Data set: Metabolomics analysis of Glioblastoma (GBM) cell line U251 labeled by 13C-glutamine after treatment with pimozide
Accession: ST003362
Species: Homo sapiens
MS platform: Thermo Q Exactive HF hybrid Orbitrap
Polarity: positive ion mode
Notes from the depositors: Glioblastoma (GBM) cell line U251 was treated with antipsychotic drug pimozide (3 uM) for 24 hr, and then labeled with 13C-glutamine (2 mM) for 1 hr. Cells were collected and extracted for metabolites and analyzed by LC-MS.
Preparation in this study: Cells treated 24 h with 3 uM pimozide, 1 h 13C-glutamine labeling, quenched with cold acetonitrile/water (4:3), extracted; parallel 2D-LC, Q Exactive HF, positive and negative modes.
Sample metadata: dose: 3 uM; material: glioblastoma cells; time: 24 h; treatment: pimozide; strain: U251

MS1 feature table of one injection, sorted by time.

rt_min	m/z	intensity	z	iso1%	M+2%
12.50	371.167	1.7e5	-	-	-
12.50	179.106	1.7e5	-	-	-
12.50	183.101	5.2e5	1	13	-
12.50	352.196	4.7e5	-	-	-
12.50	359.167	3.2e5	-	-	-
12.50	171.101	2.7e5	-	-	-
12.50	227.127	2.7e5	-	-	-
12.50	274.164	2.7e5	-	-	-
12.50	157.086	2.4e5	-	-	-
12.50	398.237	2.4e5	-	-	-
12.50	137.096	2.4e5	-	-	-
12.50	131.070	1.8e5	-	-	-
12.50	306.190	2.8e5	-	-	-
12.50	706.079	2.1e5	-	-	-
12.50	371.314	2.1e5	-	-	-
12.51	111.080	5.0e5	-	-	-
12.51	262.164	4.9e5	1	17	-
12.51	99.044	4.2e5	-	-	-
12.51	341.156	3.4e5	-	-	-
12.51	95.085	3.3e5	-	-	-
12.51	414.233	3.2e5	1	25	-
12.51	260.149	2.9e5	-	-	-
12.51	153.091	2.7e5	-	-	-
12.51	121.101	2.2e5	-	-	-
12.51	381.223	1.8e5	-	-	-
12.51	391.283	5.8e5	1	30	-
12.51	172.133	4.0e5	-	-	-
12.51	785.763	3.3e5	3	134	-
12.51	435.161	3.1e5	-	-	-
12.51	493.224	1.9e5	-	-	-
12.51	109.065	2.8e5	-	-	-
12.51	139.075	2.7e5	-	-	-
12.51	248.149	2.3e5	-	-	-
12.52	278.159	5.8e5	-	-	-
12.52	357.151	4.8e5	-	-	-
12.52	101.060	3.6e5	-	-	-
12.52	373.124	3.1e5	1	21	-
12.52	297.130	2.3e5	-	-	-
12.52	477.367	2.2e5	1	34	-
12.52	181.122	2.0e5	-	-	-
12.52	169.086	8.5e5	1	10	-
12.52	329.156	7.1e5	-	-	-
12.52	361.125	5.3e5	1	16	-
12.52	340.196	4.5e5	-	-	-
12.52	283.115	4.4e5	1	17	-
12.52	419.192	4.2e5	-	-	-
12.52	290.159	4.0e5	1	16	-
12.52	292.175	3.6e5	-	-	-
12.52	266.159	2.6e5	-	-	-
12.52	280.175	2.5e5	-	-	-
12.52	155.106	2.4e5	-	-	-
12.52	345.151	9.6e5	1	16	-
12.52	403.194	4.3e5	-	-	-
12.52	285.130	4.1e5	1	14	-
12.52	324.201	3.3e5	-	-	-
12.52	141.091	3.1e5	-	-	-
12.52	354.212	2.8e5	-	-	-
12.52	343.171	2.0e5	-	-	-
12.52	287.147	1.8e5	-	-	-
12.52	338.217	1.7e5	-	-	-
12.52	295.114	1.7e5	-	-	-
12.52	441.297	3.6e5	-	-	-
12.52	188.128	2.3e5	-	-	-
12.52	170.117	1.9e5	-	-	-
12.53	457.270	2.3e5	1	19	-
12.54	271.115	8.1e5	-	-	-
12.54	239.126	2.4e5	-	-	-
12.55	359.192	2.7e5	-	-	-
12.56	161.100	1.8e5	-	-	-
12.56	381.172	2.0e5	-	-	-
12.56	680.476	1.3e6	-	-	-
12.56	320.188	1.2e6	-	-	-
12.56	663.452	6.9e5	1	45	-
12.56	721.504	6.0e5	1	57	15
12.56	210.110	2.1e5	-	-	-
12.58	144.982	2.6e5	-	-	-
12.58	360.214	1.8e5	-	-	-
12.58	377.145	1.9e5	-	-	-
12.59	160.598	8.2e5	-	-	-
12.59	271.079	2.1e5	-	-	-
12.59	161.596	2.7e5	-	-	-
12.59	681.480	6.2e5	-	-	-
12.59	685.432	2.7e5	-	-	-
12.59	321.191	2.4e5	-	-	-
12.60	194.146	3.0e5	1	11	-
12.61	131.162	3.3e5	-	-	-
12.61	117.091	2.6e5	-	-	-
12.62	210.170	8.6e5	1	11	-
12.62	272.185	2.9e5	-	-	-
12.63	576.302	1.7e5	-	-	-
12.67	267.120	3.8e5	-	-	-
12.70	284.110	2.4e5	1	18	-
12.70	262.128	1.7e5	-	-	-
12.72	268.175	7.5e5	-	-	-
12.77	328.196	6.3e5	1	17	-
12.78	209.078	3.7e5	-	-	-
12.79	282.191	1.1e6	1	14	-
12.82	136.062	3.4e5	-	-	-
12.83	155.974	2.6e5	-	-	-
12.84	232.154	2.3e5	-	-	-
12.85	298.186	5.0e5	1	16	-
12.85	563.315	2.5e5	2	65	-
12.86	276.084	4.5e5	1	14	-
12.86	254.102	5.3e5	1	13	-
12.89	255.181	2.2e5	-	-	-
12.89	239.088	2.7e5	-	-	-
12.90	443.250	2.1e5	1	27	-
12.92	461.254	1.7e5	1	25	-
12.95	432.279	1.2e6	1	20	4
12.97	111.117	4.6e5	-	-	-
12.99	482.231	2.0e5	2	50	-
13.02	184.169	3.0e5	-	-	-
13.03	488.311	2.5e5	3	88	-
13.05	566.302	6.7e5	2	54	-
13.06	276.180	1.8e5	1	16	-
13.06	267.120	5.5e5	-	-	-
13.06	262.164	3.1e5	1	14	-
13.06	243.206	1.7e5	-	-	-
13.06	245.138	1.7e5	-	-	-
13.06	340.258	5.2e5	1	21	-
13.08	751.880	2.0e5	2	70	-
13.14	774.139	1.7e5	-	-	-
13.15	199.094	2.0e5	-	-	-
13.16	211.095	2.5e5	1	12	-
13.20	295.114	4.6e5	-	-	-
13.21	560.798	1.2e6	2	62	-
13.21	561.800	3.0e5	-	-	-
13.22	290.159	4.6e5	1	15	-
13.22	304.175	2.2e5	1	15	-
13.26	209.078	5.2e5	-	-	-
13.26	204.123	3.1e5	-	-	-
13.26	256.154	2.7e5	-	-	-
13.26	153.091	2.6e5	1	10	-
13.26	142.122	4.2e5	1	9	-
13.26	224.074	3.5e5	1	15	-
13.26	124.112	2.1e5	-	-	-
13.26	188.128	1.3e6	1	9	-
13.26	226.084	2.2e5	-	-	-
13.26	187.096	2.1e5	-	-	-
13.29	155.106	2.2e5	-	-	-
13.29	253.141	4.4e5	-	-	-
13.31	372.222	2.5e5	-	-	-
13.33	476.306	9.8e5	1	23	5
13.33	223.094	2.2e5	1	12	-
13.33	654.332	1.9e5	3	100	-
13.35	312.201	4.9e5	1	15	-
13.36	269.136	2.7e5	1	14	-
13.37	239.089	2.0e5	1	11	-
13.39	199.130	2.8e5	-	-	-
13.40	255.132	3.2e5	-	-	-
13.40	74.060	2.6e5	-	-	-
13.40	213.112	3.7e5	-	-	-
13.40	233.149	3.1e5	-	-	-
13.41	215.138	7.1e5	1	11	-
13.42	342.211	2.4e5	1	17	-
13.42	483.761	1.7e5	2	55	-
13.49	74.060	2.5e5	-	-	-
13.53	185.117	2.3e5	1	10	-
13.54	326.216	1.8e5	1	15	-
13.56	340.195	4.7e5	1	17	-
13.57	260.149	2.9e5	-	-	-
13.61	74.060	2.7e5	-	-	-
13.62	499.803	8.2e5	2	54	-
13.62	271.115	4.8e5	1	14	-
13.65	295.114	2.1e5	-	-	-
13.66	290.159	2.8e5	1	16	-
13.66	283.115	3.0e5	-	-	-
13.66	313.161	1.7e5	-	-	-
13.67	170.096	1.9e5	-	-	-
13.67	607.345	1.9e5	1	35	-
13.68	278.159	2.0e5	-	-	-
13.69	520.332	6.4e5	1	26	5
13.69	139.075	2.8e5	-	-	-
13.69	276.126	2.9e5	-	-	-
13.77	263.084	1.2e6	1	15	4
13.79	654.006	3.0e5	3	103	-
13.82	172.133	3.7e5	-	-	-
13.83	565.302	2.6e5	2	52	-
13.84	209.117	2.1e5	-	-	-
13.85	481.258	5.2e5	2	56	-
13.86	283.151	1.9e5	1	16	-
13.87	241.143	1.7e5	1	13	-
13.87	241.068	3.3e5	-	-	-
13.95	74.060	2.9e5	-	-	-
13.96	132.076	2.8e5	-	-	-
13.96	80.948	2.2e5	-	-	-
13.96	114.066	2.2e5	-	-	-
13.97	288.180	2.6e5	1	17	-
13.99	253.104	1.8e5	-	-	-
13.99	313.161	2.5e5	1	15	-
13.99	283.151	2.3e5	1	13	-
14.00	564.358	5.0e5	1	28	7
14.01	278.159	2.6e5	-	-	-
14.01	283.115	3.1e5	1	14	-
14.09	427.161	3.8e5	1	20	6
14.09	405.179	2.6e5	1	22	-
14.09	237.148	3.4e5	1	16	-
14.10	188.128	5.1e5	-	-	-
14.10	125.096	1.8e5	-	-	-
14.10	111.080	7.4e5	-	-	-
